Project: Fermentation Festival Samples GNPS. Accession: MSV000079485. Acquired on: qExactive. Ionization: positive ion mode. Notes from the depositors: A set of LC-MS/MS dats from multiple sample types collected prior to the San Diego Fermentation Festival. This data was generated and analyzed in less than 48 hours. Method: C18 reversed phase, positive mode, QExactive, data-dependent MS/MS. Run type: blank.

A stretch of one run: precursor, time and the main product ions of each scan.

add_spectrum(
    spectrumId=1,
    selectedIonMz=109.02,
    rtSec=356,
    mz_array=np.array([109.065, 109.076, 109.101]),
    intensity_array=np.array([55, 78, 100])
)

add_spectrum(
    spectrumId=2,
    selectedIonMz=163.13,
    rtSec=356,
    mz_array=np.array([105.034, 116.966, 139.982, 145.064]),
    intensity_array=np.array([9, 31, 100, 5])
)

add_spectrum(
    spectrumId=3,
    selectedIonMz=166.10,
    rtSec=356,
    mz_array=np.array([124.087, 142.967, 142.978, 148.112, 166.097]),
    intensity_array=np.array([100, 33, 10, 4, 41])
)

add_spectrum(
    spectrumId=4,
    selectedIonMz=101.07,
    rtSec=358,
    mz_array=np.array([101.060, 101.071, 101.079]),
    intensity_array=np.array([58, 76, 100])
)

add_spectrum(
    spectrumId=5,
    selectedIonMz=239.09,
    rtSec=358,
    mz_array=np.array([105.034, 127.048, 154.120, 163.076, 239.089]),
    intensity_array=np.array([7, 4, 5, 10, 100])
)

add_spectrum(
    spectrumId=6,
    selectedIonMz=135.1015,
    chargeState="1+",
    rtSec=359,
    mz_array=np.array([107.049, 107.086, 109.079]),
    intensity_array=np.array([24, 100, 5])
)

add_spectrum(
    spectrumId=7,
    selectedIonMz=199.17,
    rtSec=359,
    mz_array=np.array([100.076, 111.117]),
    intensity_array=np.array([18, 100])
)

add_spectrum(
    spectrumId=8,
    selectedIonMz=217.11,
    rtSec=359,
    mz_array=np.array([111.044, 117.070, 129.054, 129.070, 130.837, 154.945, 155.070, 173.081]),
    intensity_array=np.array([59, 6, 11, 32, 7, 6, 89, 100])
)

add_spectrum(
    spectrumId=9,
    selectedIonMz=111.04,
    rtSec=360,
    mz_array=np.array([110.120, 111.044, 111.056, 111.081, 111.092]),
    intensity_array=np.array([14, 66, 16, 100, 85])
)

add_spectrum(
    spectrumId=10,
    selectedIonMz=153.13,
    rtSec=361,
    mz_array=np.array([101.011, 107.086, 109.101, 111.044, 111.080, 111.968, 116.076, 117.960, 125.060, 129.979, 130.017, 135.080, 135.117, 135.970, 140.975, 148.857, 151.024, 153.127]),
    intensity_array=np.array([5, 30, 33, 8, 7, 80, 4, 17, 10, 10, 6, 8, 45, 8, 4, 4, 4, 100])
)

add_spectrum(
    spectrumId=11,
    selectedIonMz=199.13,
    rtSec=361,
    mz_array=np.array([100.076, 111.117, 199.130]),
    intensity_array=np.array([42, 100, 52])
)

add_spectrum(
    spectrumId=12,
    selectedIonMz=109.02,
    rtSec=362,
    mz_array=np.array([103.407]),
    intensity_array=np.array([100])
)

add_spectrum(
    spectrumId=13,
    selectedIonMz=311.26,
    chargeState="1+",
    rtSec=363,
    mz_array=np.array([153.827, 153.848, 169.181, 209.117, 237.112]),
    intensity_array=np.array([16, 16, 16, 100, 74])
)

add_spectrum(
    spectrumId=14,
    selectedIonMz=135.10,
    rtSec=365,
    mz_array=np.array([105.070, 107.049, 107.086, 109.065]),
    intensity_array=np.array([9, 21, 100, 6])
)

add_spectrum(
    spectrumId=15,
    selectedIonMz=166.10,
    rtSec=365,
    mz_array=np.array([115.964, 124.087, 125.071, 142.967, 142.978, 148.112, 166.097]),
    intensity_array=np.array([7, 100, 8, 22, 10, 6, 44])
)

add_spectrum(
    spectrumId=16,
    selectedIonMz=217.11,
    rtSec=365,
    mz_array=np.array([111.044, 129.055, 129.070, 155.070, 172.981, 173.081]),
    intensity_array=np.array([57, 6, 33, 100, 7, 95])
)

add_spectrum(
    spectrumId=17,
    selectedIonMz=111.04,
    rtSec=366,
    mz_array=np.array([102.957]),
    intensity_array=np.array([100])
)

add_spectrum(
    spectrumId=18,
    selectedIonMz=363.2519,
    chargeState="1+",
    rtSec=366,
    mz_array=np.array([135.944, 149.023, 169.052, 209.134, 239.091, 277.144, 289.142, 313.212, 322.271, 327.195, 345.204]),
    intensity_array=np.array([4, 100, 5, 5, 19, 7, 8, 5, 6, 7, 10])
)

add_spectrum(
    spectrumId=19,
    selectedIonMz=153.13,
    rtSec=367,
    mz_array=np.array([101.011, 107.086, 109.102, 111.045, 111.081, 111.969, 117.960, 125.060, 125.096, 129.979, 130.016, 135.080, 135.116, 135.969, 153.127]),
    intensity_array=np.array([5, 37, 51, 6, 20, 76, 10, 8, 6, 12, 9, 5, 41, 9, 100])
)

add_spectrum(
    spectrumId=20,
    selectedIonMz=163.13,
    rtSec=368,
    mz_array=np.array([105.034, 116.966, 139.982, 145.064]),
    intensity_array=np.array([17, 30, 100, 7])
)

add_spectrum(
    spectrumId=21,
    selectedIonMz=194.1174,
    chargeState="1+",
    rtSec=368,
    mz_array=np.array([107.049, 135.044, 136.112, 141.970, 142.978, 170.973, 194.117]),
    intensity_array=np.array([4, 34, 6, 7, 1, 11, 100])
)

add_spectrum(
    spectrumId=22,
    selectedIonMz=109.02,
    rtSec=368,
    mz_array=np.array([107.086]),
    intensity_array=np.array([100])
)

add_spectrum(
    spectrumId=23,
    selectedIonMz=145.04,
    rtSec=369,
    mz_array=np.array([103.956, 121.966, 122.019]),
    intensity_array=np.array([14, 100, 33])
)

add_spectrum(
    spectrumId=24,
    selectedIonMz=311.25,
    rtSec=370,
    mz_array=np.array([100.934, 181.104, 209.117, 237.111, 301.886, 311.254]),
    intensity_array=np.array([4, 4, 22, 20, 4, 100])
)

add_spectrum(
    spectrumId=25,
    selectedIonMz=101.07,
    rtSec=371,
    mz_array=np.array([101.060, 101.071, 101.079]),
    intensity_array=np.array([66, 90, 100])
)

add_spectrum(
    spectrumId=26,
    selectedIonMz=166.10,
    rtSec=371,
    mz_array=np.array([124.087, 142.966, 142.978, 148.112, 166.097]),
    intensity_array=np.array([100, 23, 8, 7, 40])
)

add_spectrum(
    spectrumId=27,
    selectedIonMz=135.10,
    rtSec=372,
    mz_array=np.array([105.070, 105.857, 107.049, 107.086]),
    intensity_array=np.array([7, 6, 28, 100])
)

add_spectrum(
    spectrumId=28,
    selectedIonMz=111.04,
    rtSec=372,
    mz_array=np.array([102.956]),
    intensity_array=np.array([100])
)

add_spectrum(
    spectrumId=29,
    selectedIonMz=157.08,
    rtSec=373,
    mz_array=np.array([111.081, 111.118, 115.964, 121.101, 133.975, 139.112, 157.083]),
    intensity_array=np.array([4, 3, 54, 3, 8, 11, 100])
)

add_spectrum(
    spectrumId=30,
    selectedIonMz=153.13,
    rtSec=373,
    mz_array=np.array([100.014, 101.011, 107.086, 109.101, 111.044, 111.081, 111.969, 117.960, 121.028, 125.060, 129.979, 135.117, 135.970, 153.127]),
    intensity_array=np.array([5, 8, 47, 38, 20, 7, 72, 30, 6, 10, 22, 35, 8, 100])
)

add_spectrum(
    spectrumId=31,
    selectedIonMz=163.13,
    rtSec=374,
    mz_array=np.array([105.034, 116.966, 139.982, 145.064]),
    intensity_array=np.array([15, 28, 100, 7])
)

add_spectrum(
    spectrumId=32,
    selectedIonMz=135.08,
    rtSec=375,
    mz_array=np.array([107.049, 107.086, 119.086, 131.946, 135.080]),
    intensity_array=np.array([87, 100, 6, 5, 77])
)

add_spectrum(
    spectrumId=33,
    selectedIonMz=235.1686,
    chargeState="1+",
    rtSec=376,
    mz_array=np.array([149.815, 179.106, 193.930, 217.195, 235.169]),
    intensity_array=np.array([4, 25, 5, 5, 100])
)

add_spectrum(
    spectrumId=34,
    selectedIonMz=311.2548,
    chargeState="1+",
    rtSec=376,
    mz_array=np.array([137.029, 173.072, 209.117, 237.113, 311.255]),
    intensity_array=np.array([6, 6, 30, 22, 100])
)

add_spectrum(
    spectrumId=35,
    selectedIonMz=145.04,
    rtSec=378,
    mz_array=np.array([103.956, 121.966, 122.019]),
    intensity_array=np.array([14, 100, 27])
)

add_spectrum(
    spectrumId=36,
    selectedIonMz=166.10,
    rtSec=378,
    mz_array=np.array([124.087, 125.071, 142.967, 142.978, 148.112, 166.097]),
    intensity_array=np.array([100, 12, 18, 7, 7, 52])
)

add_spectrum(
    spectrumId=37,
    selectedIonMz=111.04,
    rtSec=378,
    mz_array=np.array([102.956]),
    intensity_array=np.array([100])
)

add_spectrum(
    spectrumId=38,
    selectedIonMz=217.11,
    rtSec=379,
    mz_array=np.array([101.060, 111.044, 129.055, 129.070, 148.022, 155.070, 173.081, 199.096]),
    intensity_array=np.array([6, 50, 11, 13, 7, 97, 100, 8])
)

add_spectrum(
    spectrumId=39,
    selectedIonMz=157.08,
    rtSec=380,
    mz_array=np.array([111.081, 111.117, 115.964, 121.101, 126.956, 129.070, 133.975, 139.075, 139.111, 157.083]),
    intensity_array=np.array([4, 3, 50, 2, 2, 2, 4, 3, 11, 100])
)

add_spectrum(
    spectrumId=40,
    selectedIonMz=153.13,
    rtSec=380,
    mz_array=np.array([100.014, 101.011, 107.049, 107.086, 109.101, 111.044, 111.081, 111.969, 117.960, 121.028, 125.060, 125.095, 129.979, 130.017, 135.081, 135.116, 135.969, 153.127]),
    intensity_array=np.array([6, 4, 6, 37, 36, 10, 6, 63, 10, 5, 8, 5, 8, 5, 7, 51, 5, 100])
)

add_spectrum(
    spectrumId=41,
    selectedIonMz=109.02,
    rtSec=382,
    mz_array=np.array([103.918]),
    intensity_array=np.array([100])
)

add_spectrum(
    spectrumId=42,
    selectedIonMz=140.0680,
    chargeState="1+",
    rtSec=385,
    mz_array=np.array([111.969, 114.089, 116.966, 116.973, 129.979, 140.068]),
    intensity_array=np.array([7, 3, 10, 22, 1, 100])
)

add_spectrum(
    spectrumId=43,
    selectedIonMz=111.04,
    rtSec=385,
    mz_array=np.array([102.956]),
    intensity_array=np.array([100])
)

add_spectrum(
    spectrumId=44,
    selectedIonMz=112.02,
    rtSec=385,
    mz_array=np.array([111.698, 112.050]),
    intensity_array=np.array([99, 100])
)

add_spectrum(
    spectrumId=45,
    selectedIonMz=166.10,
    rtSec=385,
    mz_array=np.array([115.964, 124.087, 125.071, 142.967, 148.111, 166.097]),
    intensity_array=np.array([8, 100, 8, 14, 6, 48])
)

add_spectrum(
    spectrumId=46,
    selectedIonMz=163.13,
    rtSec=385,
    mz_array=np.array([105.034, 116.966, 139.982, 145.065]),
    intensity_array=np.array([23, 26, 100, 8])
)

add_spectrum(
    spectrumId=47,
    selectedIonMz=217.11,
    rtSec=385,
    mz_array=np.array([111.044, 129.055, 129.070, 147.079, 155.070, 173.081]),
    intensity_array=np.array([64, 7, 14, 8, 96, 100])
)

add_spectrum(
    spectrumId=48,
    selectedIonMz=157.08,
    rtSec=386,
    mz_array=np.array([111.080, 111.117, 115.964, 133.975, 139.112, 157.083]),
    intensity_array=np.array([3, 4, 57, 13, 3, 100])
)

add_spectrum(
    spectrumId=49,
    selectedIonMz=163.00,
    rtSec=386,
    mz_array=np.array([105.034, 116.966, 139.982, 145.064]),
    intensity_array=np.array([20, 27, 100, 12])
)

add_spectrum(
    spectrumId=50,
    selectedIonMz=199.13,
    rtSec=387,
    mz_array=np.array([100.076, 111.117, 121.101, 199.130]),
    intensity_array=np.array([47, 54, 8, 100])
)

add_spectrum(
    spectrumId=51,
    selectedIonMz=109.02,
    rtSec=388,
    mz_array=np.array([109.065, 109.076, 109.101]),
    intensity_array=np.array([41, 100, 94])
)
